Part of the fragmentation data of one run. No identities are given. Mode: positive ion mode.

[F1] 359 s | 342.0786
high [over 30%]: 105.0331	149.0580
mid [5 to 30%]: 283.0228	150.9821	238.9971	212.9823	195.0085	168.9930	265.0072	106.0372	163.0728	194.9717	230.9940	220.9871	150.0631
low [up to 5%]: 95.0488	176.9975	153.9914	151.9858	257.0078	77.0396	232.9898	284.0264	226.9822	266.9942	239.9990	200.9828	170.9945	214.9799	237.0029	285.0227	213.9824	210.9865	196.0119	109.0993	164.9953

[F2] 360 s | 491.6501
high [over 30%]: 334.0925	149.0582
mid [5 to 30%]: 475.1016	105.0328	335.0954	371.0766	215.0205	389.0866	476.1047	285.0617	267.0509	197.0105	150.0613
low [up to 5%]: 178.9998	345.0600	273.0743	106.0361	372.0799	336.0900	477.1065	390.0901	160.9894	249.0404

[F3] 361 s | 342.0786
high [over 30%]: 105.0333	149.0579
mid [5 to 30%]: 283.0230	150.9824	238.9969	212.9829	195.0071	168.9936	230.9914	150.0615	106.0361	194.9723	265.0092	163.0731
low [up to 5%]: 176.9971	220.9871	95.0492	77.0380	239.9975	257.0053	153.9894	267.0150	204.9655	232.9913	226.9788	213.9876	210.9905	214.9826	182.9709	151.9863	285.0278	284.0276	132.9750	281.0338	228.9777	266.0130

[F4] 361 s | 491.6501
high [over 30%]: 334.0927	149.0582
mid [5 to 30%]: 475.1017	105.0330	335.0959	371.0765	215.0202	389.0864	285.0614	476.1047	267.0509	197.0101	150.0614
low [up to 5%]: 178.9995	345.0612	336.0907	273.0743	372.0794	106.0367	390.0901	477.1075	160.9895	249.0403

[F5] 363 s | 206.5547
high [over 30%]: 105.0340	197.0115	178.9996
mid [5 to 30%]: 150.9775	160.9888	95.0489	117.0005	106.0386	168.9913	198.0135	77.0407

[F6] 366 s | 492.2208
high [over 30%]: 334.0923	149.0580	105.0327
mid [5 to 30%]: 475.1010	371.0766	335.0957	215.0204	285.0605	389.0856	476.1054	267.0506	197.0100	150.0612
low [up to 5%]: 178.9988	345.0596	336.0903	106.0366	273.0741	372.0814	160.9895	390.0883	477.1058	249.0397	286.0645

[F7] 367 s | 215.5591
high [over 30%]: 197.0085	105.0336	178.9988
mid [5 to 30%]: 160.9891	77.0402	95.0476	106.0371	116.9967	180.0030
low [up to 5%]: 56.9678

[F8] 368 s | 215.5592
high [over 30%]: 105.0336	197.0095	178.9982
mid [5 to 30%]: 95.0489	160.9891	198.0138	77.0390	56.9694	117.0016	180.0003	184.0016

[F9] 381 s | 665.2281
high [over 30%]: 351.1163	337.1003
mid [5 to 30%]: 352.1192	338.1036	371.2068
low [up to 5%]: 353.1198	663.4239	335.2134	337.2282	339.1092	367.1777	369.1942	663.3745	247.0836	338.2343	525.1758

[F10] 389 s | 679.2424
high [over 30%]: 365.1316	337.1013
mid [5 to 30%]: 366.1360	338.1012
low [up to 5%]: 677.3734	367.1549	363.2043	365.2302	119.0900	369.1949	676.3914	337.2286

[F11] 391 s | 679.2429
high [over 30%]: 365.1320	337.1010
mid [5 to 30%]: 366.1341	338.1024
low [up to 5%]: 367.1327	677.3798	677.4315	363.2492	335.2174	363.2108	361.2285	177.1134	375.1687

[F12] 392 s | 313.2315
high [over 30%]: 149.0581	105.0327
mid [5 to 30%]: 313.2313	150.0604
low [up to 5%]: 125.0594	111.0427	106.0359	149.0129	95.0862	107.0838	311.1910	93.0695	247.2051	139.0715

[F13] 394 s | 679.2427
high [over 30%]: 337.1006	365.1315
mid [5 to 30%]: 338.1042	366.1359
low [up to 5%]: 335.1885	335.2121	353.1954	339.1069	367.1367	337.2278	677.3362

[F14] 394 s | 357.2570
high [over 30%]: 357.2573	163.0736	105.0328
low [up to 5%]: 106.0331	164.0797	215.0219	178.9985	149.0600

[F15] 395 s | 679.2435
high [over 30%]: 337.1006	365.1317
mid [5 to 30%]: 338.1039	366.1355
low [up to 5%]: 339.1070	367.1382	335.1905	353.1965	335.2125	337.2334	677.3280

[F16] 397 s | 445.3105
high [over 30%]: 445.3080
mid [5 to 30%]: 443.2930	163.0732
low [up to 5%]: 105.0329	203.1080

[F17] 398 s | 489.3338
high [over 30%]: 489.3340
mid [5 to 30%]: 487.3171	163.0760	419.1726
low [up to 5%]: 197.0116	420.1732

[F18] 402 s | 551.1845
high [over 30%]: 149.0581
mid [5 to 30%]: 150.0620	105.0328
low [up to 5%]: 193.0829	548.3738	163.0735	333.0887	549.3798	106.0379	548.3277	549.3120	362.1217	365.1360	431.1654

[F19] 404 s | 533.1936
high [over 30%]: 362.1233	503.1312	163.0733	105.0324	399.1059	521.1412	301.1052
mid [5 to 30%]: 504.1340	381.0967	400.1099	215.0190	363.1252	164.0766	522.1450	197.0096	106.0359	505.1350	178.9994
low [up to 5%]: 240.0879	313.0908	359.0756	149.0575	341.0671	382.0976	295.0806	319.0450	209.0620	302.1084	249.0933	523.1487	531.3564	364.1177	160.9891	401.1148	303.1006	507.1244

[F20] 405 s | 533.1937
high [over 30%]: 163.0733	503.1313	105.0326	362.1223	399.1061
mid [5 to 30%]: 301.1054	504.1347	521.1406	381.0960	215.0201	400.1113	164.0769	197.0102	363.1268	522.1426	106.0362	505.1346	149.0580	178.9996
low [up to 5%]: 295.0822	240.0875	341.0659	209.0623	359.0772	382.0993	302.1091	313.0917	160.9917	249.0914	319.0437	507.1226	531.3546	255.0498	364.1225	360.0807	523.1481

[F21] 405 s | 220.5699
high [over 30%]: 215.0206	197.0099	105.0335	178.9999
mid [5 to 30%]: 150.9825	160.9888	168.9918	216.0244	95.0471	198.0124	212.9782
low [up to 5%]: 199.0434	79.0550	173.0897	77.0398	180.0018

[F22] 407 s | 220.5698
high [over 30%]: 215.0199	105.0331	197.0098	179.0002
mid [5 to 30%]: 150.9816	160.9879	95.0483	168.9930	106.0355	216.0209
low [up to 5%]: 77.0365	180.0042	198.0069

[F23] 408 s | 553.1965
high [over 30%]: 553.1978	149.0582
mid [5 to 30%]: 333.0904	431.1625	105.0322
low [up to 5%]: 106.0485	432.1666	150.0619	334.0939	163.0746	193.0852	388.3027	233.0746	149.0292	293.2094	503.1360	333.0374	551.2281	551.3109	362.1262	121.0631	261.1056

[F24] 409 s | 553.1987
high [over 30%]: 553.1956
mid [5 to 30%]: 333.0894	431.1631	149.0582	551.3085	334.0931	551.6447
low [up to 5%]: 106.0502	163.0723	89.0599	365.1346	550.3072	549.9791	432.1592	247.2029	105.0336	293.2019	227.1245	362.1192	133.0819	165.0829

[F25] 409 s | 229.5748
high [over 30%]: 215.0194	197.0088	105.0343	178.9994
mid [5 to 30%]: 95.0477	160.9860
low [up to 5%]: 198.0130	216.0236	56.9684	161.9908	179.9951

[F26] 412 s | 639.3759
high [over 30%]: 639.3707
mid [5 to 30%]: 637.3643	637.6956	133.0847	337.2016	338.2070	365.1369	177.1101	247.2032	89.0602	166.0909	451.2271	291.2323
low [up to 5%]: 407.2022	188.1011	144.0777	495.2543	355.2139	356.2178	121.0628	165.0898	221.1386	452.2260	636.8727	163.1091	124.0828	117.0918	147.0777

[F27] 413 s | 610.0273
high [over 30%]: 610.0186	608.0128	608.3490
mid [5 to 30%]: 133.0849	247.2029	177.1116	451.2286	89.0596	144.0765	407.2024	606.4233
low [up to 5%]: 188.1029	166.0891	607.4171	495.2511	291.2273	121.0644	124.0793	165.0898	267.1560	365.1344	539.2755	363.1756	317.2071	221.1369	146.0941	210.1200

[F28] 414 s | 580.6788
high [over 30%]: 580.6740	578.6688	579.0030
mid [5 to 30%]: 133.0874	177.1133	247.2068	89.0611	121.0644	451.2293	407.2052	578.3658	291.2338	363.1787
low [up to 5%]: 144.0747	495.2567	539.2847	147.0824	166.0917	242.2839	102.0690	124.0812	578.8599	165.0926	221.1373	569.3199

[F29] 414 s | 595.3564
high [over 30%]: 595.3510	593.3425	593.6793
mid [5 to 30%]: 133.0874	177.1128	247.2062	89.0610	451.2317	121.0660	407.2064
low [up to 5%]: 144.0765	495.2589	363.1789	166.0917	291.2322	188.1048	248.2106	124.0793	592.3452	165.0909	131.0695	147.0798	365.1376

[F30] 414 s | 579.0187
high [over 30%]: 133.0870	89.0614	247.2063	177.1134	121.0640	407.2045	451.2334
mid [5 to 30%]: 291.2310	102.0677	366.1393	166.0904	124.0814	188.1040	144.0781	363.1768	577.3687	221.1433	495.2589	146.0957	165.0924	210.1187

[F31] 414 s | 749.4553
high [over 30%]: 749.4506
mid [5 to 30%]: 133.0860	746.9478	247.2064	746.4452
low [up to 5%]: 177.1133	291.2331	144.0766	89.0615	747.4556	166.0912	121.0664	451.2329	407.2050	165.0924	102.0685	146.0946	188.1038	124.0816	147.0815	292.2371	155.0991	221.1403	248.2095	495.2573	707.2933	175.0951	131.0722	149.0953	363.1808	210.1200	365.1395	708.2991	273.2244	452.2404	134.0906

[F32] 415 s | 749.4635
high [over 30%]: 749.4568
mid [5 to 30%]: 133.0872	247.2087	746.4471	746.9543
low [up to 5%]: 291.2344	177.1145	747.4596	89.0621	166.0923	121.0662	144.0783	451.2333	124.0822	188.1056	165.0933	407.2094	102.0688	147.0832	221.1413	155.1010	146.0956	495.2614	87.0467	210.1209	248.2136	149.0989	292.2415	408.2137	273.2255	363.1824	131.0732	289.1943	199.1268	85.1042	232.1347

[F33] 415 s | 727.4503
high [over 30%]: 727.4434
mid [5 to 30%]: 133.0877	724.4378	247.2091
low [up to 5%]: 724.9364	291.2361	177.1152	725.4434	89.0624	144.0793	166.0925	124.0819	121.0660	451.2368	155.1008	188.1062	147.0819	407.2108	292.2393	495.2611	102.0691	248.2139	146.0959	221.1419	363.1823	165.0932	175.1004	210.1233	85.1036	209.1204	131.0711	365.1405	496.2640	149.0986	539.2928

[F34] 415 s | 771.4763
high [over 30%]: 771.4702
mid [5 to 30%]: 133.0875	768.9696	768.4603
low [up to 5%]: 247.2089	177.1141	89.0619	291.2360	769.4776	144.0793	407.2099	451.2362	166.0935	124.0832	121.0673	165.0937	221.1416	495.2635	188.1046	292.2385	147.0814	102.0710	87.0464	155.1020	175.0989	149.0986	131.0724	363.1845	248.2122	408.2159	539.2885	254.1469	210.1193	273.2244	146.0955	135.0833

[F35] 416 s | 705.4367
high [over 30%]: 365.1410	705.4299
mid [5 to 30%]: 366.1443
low [up to 5%]: 133.0884	702.4214	702.9240	247.2084	177.1153	367.1475	291.2356	89.0616	163.0776	703.4241	144.0780	243.1028	121.0666	166.0920

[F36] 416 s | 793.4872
high [over 30%]: 793.4837
mid [5 to 30%]: 133.0871	790.9856
low [up to 5%]: 247.2090	790.4720	291.2363	177.1149	791.4924	451.2358	89.0617	166.0920	188.1060	144.0794	495.2627	121.0670	407.2066	124.0816	147.0827	221.1428	210.1214	165.0928	146.0957	292.2410	155.1009	131.0733	87.0462	149.0985	617.8773	232.1380	102.0703	175.0945	408.2145	168.1117	248.2104	617.3805	134.0919

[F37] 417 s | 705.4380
high [over 30%]: 705.4338	365.1428
mid [5 to 30%]: 366.1466	133.0887	702.4252
low [up to 5%]: 702.9279	247.2097	177.1164	291.2372	89.0621	703.4299	121.0665	144.0795	451.2381	407.2106	124.0823	147.0831	166.0938	102.0702	163.0791	495.2668	221.1421	165.0938	188.1056	703.9270	248.2132	367.1499	337.2121	87.0473	149.0986	155.1034	292.2388	146.0968	243.1044	363.1842	131.0730

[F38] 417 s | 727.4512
high [over 30%]: 727.4471
mid [5 to 30%]: 133.0889	724.4362
low [up to 5%]: 724.9424	247.2105	177.1162	291.2373	89.0619	725.4474	144.0794	166.0932	407.2110	451.2372	121.0670	147.0839	165.0936	495.2649	102.0686	188.1051	124.0821	210.1205	725.9441	221.1419	292.2412	248.2134	155.1023	146.0962	131.0729	149.0975	408.2123	539.2960

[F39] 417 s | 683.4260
high [over 30%]: 683.4203
mid [5 to 30%]: 133.0883	680.4133	680.9139
low [up to 5%]: 247.2103	291.2366	89.0620	366.1464	681.4155	177.1156	144.0800	365.1411	121.0670	407.2122	451.2410	166.0938	124.0829	147.0827	495.2674	165.0934	102.0707	188.1063	337.1097	248.2120	221.1421	681.9225	338.1147	341.2718	146.0974	363.1865	155.1016	175.0988	85.1036	367.1475

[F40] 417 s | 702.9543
high [over 30%]: 365.1425	133.0883	247.2103	177.1152	291.2359	89.0617	144.0790	407.2145
mid [5 to 30%]: 166.0938	121.0668	451.2375	102.0695	495.2661	147.0821	165.0934	337.2112	188.1056	248.2127	221.1425	155.1015	366.1470	146.0961	124.0820	292.2411	363.1857	175.1000	496.2679	131.0750	210.1194	311.2079	539.2933	701.4138	80.0564	209.1200	452.2404	149.0964

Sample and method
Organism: Homo sapiens
Acquired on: maXis
Preparation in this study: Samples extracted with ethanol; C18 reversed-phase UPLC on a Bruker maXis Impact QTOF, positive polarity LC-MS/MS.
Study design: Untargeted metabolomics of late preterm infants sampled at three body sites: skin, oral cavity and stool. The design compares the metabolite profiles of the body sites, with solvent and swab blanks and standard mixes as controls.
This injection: method: C18 RP-UPLC maXis Impact positive mode; clinical group: healthy late preterm infant; material: skin swab
MassIVE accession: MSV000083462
